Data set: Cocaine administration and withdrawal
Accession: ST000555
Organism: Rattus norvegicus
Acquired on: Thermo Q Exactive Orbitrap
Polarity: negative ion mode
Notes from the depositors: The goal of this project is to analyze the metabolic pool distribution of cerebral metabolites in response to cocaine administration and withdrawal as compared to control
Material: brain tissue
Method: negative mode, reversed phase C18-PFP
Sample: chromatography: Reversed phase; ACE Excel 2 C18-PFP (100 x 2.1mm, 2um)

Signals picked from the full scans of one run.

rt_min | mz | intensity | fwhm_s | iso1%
2.94 | 990.9 | 2.5e4 | 3 | 92
2.94 | 458.0 | 9.0e3 | 5 | -
2.94 | 791.3 | 8.1e3 | 5 | 53
2.95 | 620.2 | 1.2e4 | 3 | -
2.95 | 787.9 | 7.9e3 | 4 | -
2.95 | 384.1 | 7.1e3 | 3 | -
2.95 | 942.0 | 6.2e3 | 3 | -
2.96 | 381.9 | 1.7e4 | 5 | 40
2.96 | 601.8 | 1.3e4 | 4 | -
2.96 | 241.1 | 1.3e4 | 5 | -
2.96 | 764.9 | 1.3e4 | 4 | -
2.96 | 603.9 | 8.3e3 | 4 | 40
2.96 | 785.9 | 9.8e3 | 3 | -
2.96 | 884.5 | 9.4e3 | 3 | 55
2.96 | 748.3 | 8.1e3 | 5 | -
2.96 | 767.0 | 7.9e3 | 3 | -
2.96 | 992.7 | 5.7e3 | 5 | -
2.97 | 958.2 | 1.0e4 | 5 | -
2.97 | 733.4 | 6.0e3 | 2 | -
2.98 | 758.0 | 1.4e4 | 2 | 69
2.98 | 777.0 | 1.0e4 | 4 | 37
2.98 | 642.4 | 8.9e3 | 3 | 59
2.98 | 890.8 | 5.8e3 | 3 | -
2.99 | 735.3 | 1.3e4 | 3 | -
2.99 | 397.2 | 1.1e4 | 3 | -
2.99 | 773.1 | 3.2e4 | 2 | 48
2.99 | 892.9 | 2.7e4 | 3 | -
2.99 | 287.1 | 1.7e4 | 2 | 23
2.99 | 777.3 | 1.2e4 | 5 | -
2.99 | 271.2 | 1.0e4 | 2 | -
2.99 | 801.8 | 8.4e3 | 2 | -
2.99 | 760.3 | 7.7e3 | 4 | -
2.99 | 789.9 | 6.0e3 | 4 | -
3.00 | 770.5 | 2.3e4 | 3 | 31
3.00 | 377.2 | 2.2e4 | 2 | 30
3.00 | 775.3 | 1.7e4 | 2 | 35
3.00 | 893.5 | 1.3e4 | 1 | -
3.00 | 338.2 | 1.2e4 | 2 | 36
3.00 | 794.8 | 9.0e3 | 3 | -
3.00 | 242.2 | 7.1e3 | 3 | -
